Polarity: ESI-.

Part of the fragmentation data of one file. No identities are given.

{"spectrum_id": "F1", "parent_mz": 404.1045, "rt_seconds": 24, "ms2": [[61.9884, 100], [146.9660, 9], [404.1046, 13]]}

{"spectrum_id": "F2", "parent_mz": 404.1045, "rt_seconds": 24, "ms2": [[61.9885, 100], [146.9661, 10], [404.1042, 11]]}

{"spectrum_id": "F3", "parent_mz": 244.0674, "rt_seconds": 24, "ms2": [[244.0674, 100]]}

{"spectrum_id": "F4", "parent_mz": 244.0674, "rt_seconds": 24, "ms2": [[61.9885, 100], [202.0788, 14]]}

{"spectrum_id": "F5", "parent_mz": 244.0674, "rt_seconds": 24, "ms2": [[61.9885, 100], [202.0788, 11]]}

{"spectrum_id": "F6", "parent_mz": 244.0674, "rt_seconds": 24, "ms2": [[61.9885, 100], [202.0788, 14]]}

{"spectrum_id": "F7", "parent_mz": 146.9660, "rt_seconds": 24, "ms2": [[61.9885, 100], [146.9661, 22]]}

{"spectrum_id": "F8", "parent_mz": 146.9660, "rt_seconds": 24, "ms2": [[61.9884, 100], [146.9660, 22]]}

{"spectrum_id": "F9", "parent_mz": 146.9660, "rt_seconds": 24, "ms2": [[59.0139, 5], [61.9885, 100], [146.9661, 23]]}

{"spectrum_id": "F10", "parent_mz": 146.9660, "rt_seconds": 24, "ms2": [[61.9885, 100], [146.9661, 22]]}

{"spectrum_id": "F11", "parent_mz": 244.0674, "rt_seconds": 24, "ms2": [[61.9884, 100], [202.0788, 17]]}

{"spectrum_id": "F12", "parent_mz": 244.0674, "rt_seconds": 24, "ms2": [[61.9884, 100], [202.0788, 17]]}

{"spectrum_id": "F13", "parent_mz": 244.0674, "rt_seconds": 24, "ms2": [[61.9884, 100], [202.0788, 17]]}

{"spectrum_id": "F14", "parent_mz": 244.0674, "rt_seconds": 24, "ms2": [[61.9885, 100], [202.0788, 21]]}

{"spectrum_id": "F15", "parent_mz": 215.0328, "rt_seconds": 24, "ms2": [[92.9280, 57], [94.9251, 41], [96.9222, 7], [215.0328, 100]]}

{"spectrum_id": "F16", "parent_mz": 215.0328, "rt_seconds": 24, "ms2": [[94.9249, 9], [202.0788, 43], [203.0827, 7], [215.0326, 100]]}

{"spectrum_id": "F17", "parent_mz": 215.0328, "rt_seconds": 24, "ms2": [[94.9250, 18], [202.0788, 62], [203.0827, 9], [215.0328, 100]]}

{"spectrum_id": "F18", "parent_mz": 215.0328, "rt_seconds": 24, "ms2": [[94.9251, 100], [202.0788, 39], [215.0328, 88]]}

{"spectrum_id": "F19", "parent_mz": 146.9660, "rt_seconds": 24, "ms2": [[61.9884, 100], [146.9660, 23]]}

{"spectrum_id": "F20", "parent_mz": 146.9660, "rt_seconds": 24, "ms2": [[61.9884, 100], [146.9660, 27]]}

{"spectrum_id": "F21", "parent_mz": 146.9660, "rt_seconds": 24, "ms2": [[61.9884, 100], [146.9660, 23]]}

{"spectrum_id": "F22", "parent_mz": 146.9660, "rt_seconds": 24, "ms2": [[61.9885, 100], [146.9661, 23]]}

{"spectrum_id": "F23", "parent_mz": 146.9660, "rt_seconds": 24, "ms2": [[61.9884, 100], [146.9659, 23]]}

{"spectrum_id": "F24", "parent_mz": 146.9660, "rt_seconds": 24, "ms2": [[61.9884, 100], [146.9660, 24]]}

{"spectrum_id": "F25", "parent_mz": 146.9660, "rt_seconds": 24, "ms2": [[61.9884, 100], [146.9660, 23]]}

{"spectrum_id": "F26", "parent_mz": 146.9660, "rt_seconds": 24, "ms2": [[61.9884, 100], [146.9660, 15]]}

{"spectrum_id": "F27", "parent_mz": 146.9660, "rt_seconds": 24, "ms2": [[61.9884, 100], [146.9660, 16]]}

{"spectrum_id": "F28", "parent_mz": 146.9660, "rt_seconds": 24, "ms2": [[61.9885, 100], [146.9661, 23]]}

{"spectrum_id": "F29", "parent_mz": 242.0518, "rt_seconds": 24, "ms2": [[217.0484, 87], [218.0518, 5], [219.0455, 29], [242.0518, 100]]}

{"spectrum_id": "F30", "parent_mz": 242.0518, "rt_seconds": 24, "ms2": [[61.9884, 100], [121.9441, 8], [202.0788, 27]]}
